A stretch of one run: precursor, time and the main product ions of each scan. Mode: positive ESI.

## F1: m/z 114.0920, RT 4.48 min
peak_mz, norm. int.
114.0646, 136
114.0914, 999
114.1155, 155
114.1516, 43

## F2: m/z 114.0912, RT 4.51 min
peak_mz, norm. int.
107.9535, 74
114.0927, 999

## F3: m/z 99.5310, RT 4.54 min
peak_mz, norm. int.
88.0351, 999

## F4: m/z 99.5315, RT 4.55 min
peak_mz, norm. int.
87.0030, 414
90.5257, 999
90.5597, 126
90.6146, 180

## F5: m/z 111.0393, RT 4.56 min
peak_mz, norm. int.
87.0038, 528
88.0220, 999
96.0139, 644
97.0295, 470
99.0133, 470

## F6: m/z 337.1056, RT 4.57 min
peak_mz, norm. int.
139.1106, 428
156.0742, 417
179.1512, 371
243.0764, 285
247.0910, 223
267.0979, 303
318.2430, 251
329.2181, 365
335.1783, 611
335.2163, 388
337.1080, 999

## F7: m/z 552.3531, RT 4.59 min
peak_mz, norm. int.
249.1451, 421
255.1489, 446
259.1687, 462
290.2095, 892
292.2171, 512
304.9326, 471
307.1792, 388
313.1730, 363
319.0541, 537
350.8317, 454
352.2294, 421
363.2229, 380
491.1111, 570
504.2198, 421
509.0836, 446
531.6882, 595
549.3694, 388
552.3505, 999

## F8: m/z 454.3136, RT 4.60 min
peak_mz, norm. int.
86.0968, 180
99.0786, 256
137.1319, 176
139.0732, 168
144.1018, 204
155.0676, 160
159.1138, 240
165.0917, 164
212.1235, 160
227.1253, 220
338.1657, 212
349.2029, 208
392.1147, 164
393.7145, 184
396.2430, 216
439.2190, 164
452.3094, 168
454.3131, 999

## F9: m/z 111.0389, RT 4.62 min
peak_mz, norm. int.
88.0202, 999
99.0113, 855
108.0175, 749
111.0404, 315

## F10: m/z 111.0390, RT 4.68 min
peak_mz, norm. int.
96.0100, 836
97.0275, 999
99.0114, 418

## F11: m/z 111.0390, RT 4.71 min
peak_mz, norm. int.
87.9455, 575
88.0248, 613
92.9877, 603
97.0281, 942
111.0403, 999

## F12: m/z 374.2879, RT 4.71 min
peak_mz, norm. int.
85.0321, 218
121.0995, 206
123.0807, 148
144.0969, 206
163.1408, 103
213.1929, 129
227.0562, 116
237.1650, 212
261.1147, 241
269.1288, 161
273.2208, 116
281.1704, 193
313.1094, 125
318.9474, 132
337.0586, 112
341.2283, 199
372.2456, 148
374.2870, 999

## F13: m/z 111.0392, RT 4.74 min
peak_mz, norm. int.
88.0239, 566
90.5263, 982
98.5096, 474
99.0093, 633
99.5335, 541
108.5367, 999
111.0361, 400

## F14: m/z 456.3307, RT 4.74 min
peak_mz, norm. int.
99.0791, 201
121.0974, 141
122.1079, 135
133.1020, 138
135.1203, 151
145.0518, 181
147.0953, 146
153.0910, 166
163.0266, 141
163.1104, 158
181.1201, 178
217.1969, 133
243.1415, 163
253.2139, 251
303.0574, 130
305.1339, 178
426.1360, 153
456.3342, 999

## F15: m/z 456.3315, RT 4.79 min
peak_mz, norm. int.
109.1029, 538
130.0919, 435
135.1163, 546
145.0520, 623
159.9699, 350
189.0931, 444
194.9326, 410
245.0641, 487
268.1581, 418
277.2081, 470
301.0951, 401
301.2227, 726
303.1164, 427
345.1654, 418
351.2079, 393
378.6786, 452
410.7373, 598
456.3352, 999

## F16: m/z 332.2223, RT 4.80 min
peak_mz, norm. int.
105.0589, 422
125.0939, 394
126.8631, 376
149.0597, 999
161.0933, 522
164.0385, 403
214.9207, 330
216.9246, 486
235.1308, 431
259.2072, 367
274.8565, 284
286.9771, 348
310.9571, 321
313.1308, 422
315.1850, 367
315.2873, 293
317.3096, 238
330.2627, 422

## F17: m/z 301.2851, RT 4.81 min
peak_mz, norm. int.
99.0410, 491
138.9981, 206
148.9358, 317
148.9819, 262
186.1468, 507
199.1516, 317
232.9441, 325
240.2327, 999
241.0290, 484
241.1926, 111
241.2358, 206
267.1207, 119
301.2883, 682

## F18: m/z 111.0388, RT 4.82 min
peak_mz, norm. int.
79.0162, 922
79.0339, 154
96.0139, 999
98.0248, 833
99.0133, 794
100.0297, 960
102.0321, 692

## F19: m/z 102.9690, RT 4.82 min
peak_mz, norm. int.
79.0198, 350
88.0015, 468
88.0244, 999
97.0303, 431

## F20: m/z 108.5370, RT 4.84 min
peak_mz, norm. int.
90.9518, 223
95.0114, 401
98.5096, 999

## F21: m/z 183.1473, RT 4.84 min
peak_mz, norm. int.
97.9677, 908
125.0604, 518
126.0628, 509
130.9617, 318
131.9737, 327
141.9739, 436
143.9982, 581
144.0230, 318
152.0744, 363
155.0700, 500
157.1450, 663
159.9693, 936
165.0125, 291
167.0668, 336
168.0730, 363
173.0863, 500
177.9797, 518
183.1474, 999

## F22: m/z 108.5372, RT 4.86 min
peak_mz, norm. int.
86.0082, 452
87.0030, 999
96.0091, 539
98.0130, 504

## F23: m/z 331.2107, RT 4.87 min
peak_mz, norm. int.
101.1012, 365
125.0949, 428
149.0581, 999
157.0990, 337
171.1018, 285
189.1108, 291
190.1084, 200
209.1517, 377
244.1220, 348
247.1660, 240
269.1747, 285
290.8831, 68
303.1613, 297
314.1975, 108
329.2348, 348

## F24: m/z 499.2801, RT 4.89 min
peak_mz, norm. int.
99.0786, 244
145.0971, 290
147.1170, 267
153.0911, 221
162.0217, 295
189.1258, 212
201.1259, 285
205.1634, 216
210.1246, 216
229.1521, 216
290.1446, 230
403.1303, 272
465.3089, 249
481.3887, 281
482.3094, 267
483.2616, 226
497.2538, 299
499.2831, 999

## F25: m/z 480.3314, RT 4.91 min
peak_mz, norm. int.
99.0866, 337
139.1107, 268
143.0811, 297
144.0995, 308
145.1011, 234
161.0934, 234
209.1145, 257
225.1256, 223
233.0778, 325
242.8814, 234
315.1569, 257
324.9509, 234
333.2052, 234
335.2149, 308
341.2398, 268
415.2420, 280
461.2997, 223
480.3252, 999

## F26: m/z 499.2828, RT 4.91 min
peak_mz, norm. int.
102.0007, 377
122.1037, 522
145.0293, 430
149.0960, 423
153.1255, 453
162.0232, 415
197.1315, 430
206.1355, 515
213.1294, 453
225.0480, 407
283.1276, 469
303.2292, 415
325.6715, 453
379.2361, 377
416.0606, 377
433.1618, 384
497.0501, 615
499.2808, 999

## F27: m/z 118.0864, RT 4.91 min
peak_mz, norm. int.
110.6135, 168
118.0860, 999

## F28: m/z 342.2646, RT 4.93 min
peak_mz, norm. int.
106.0372, 966
144.1019, 757
163.1131, 983
163.1562, 757
164.0767, 628
191.0773, 757
199.1658, 789
226.1558, 757
227.1224, 870
240.2274, 741
247.2193, 999
249.1924, 757
258.8969, 709
261.1761, 838
274.1584, 966
283.1921, 853
307.1821, 983
309.1511, 886

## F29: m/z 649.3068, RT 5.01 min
peak_mz, norm. int.
155.0728, 282
189.1342, 328
245.1360, 262
279.0584, 267
334.1678, 282
337.1032, 504
349.1699, 368
365.1013, 308
433.2780, 282
489.9980, 262
491.8787, 272
555.8528, 308
577.1339, 262
603.1960, 323
631.3860, 298
647.3046, 282
647.4108, 257
649.3080, 999

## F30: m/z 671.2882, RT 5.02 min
peak_mz, norm. int.
76.8979, 145
129.0760, 181
149.1350, 143
155.0777, 233
163.0777, 151
217.1035, 162
309.7039, 137
513.0436, 167
528.8555, 159
609.1202, 143
609.3142, 162
610.2371, 145
617.3340, 178
622.9626, 129
637.4094, 143
652.3264, 162
668.8187, 145
671.2948, 999

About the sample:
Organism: Homo sapiens
MS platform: maXis
Study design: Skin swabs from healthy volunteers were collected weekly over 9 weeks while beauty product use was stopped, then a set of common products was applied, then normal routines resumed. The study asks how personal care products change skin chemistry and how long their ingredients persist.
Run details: treatment: personal products resumed; clinical group: healthy; time: week 9; material: skin swab, Armpit; method: C18 positive ESI, maXis Q-TOF
Title: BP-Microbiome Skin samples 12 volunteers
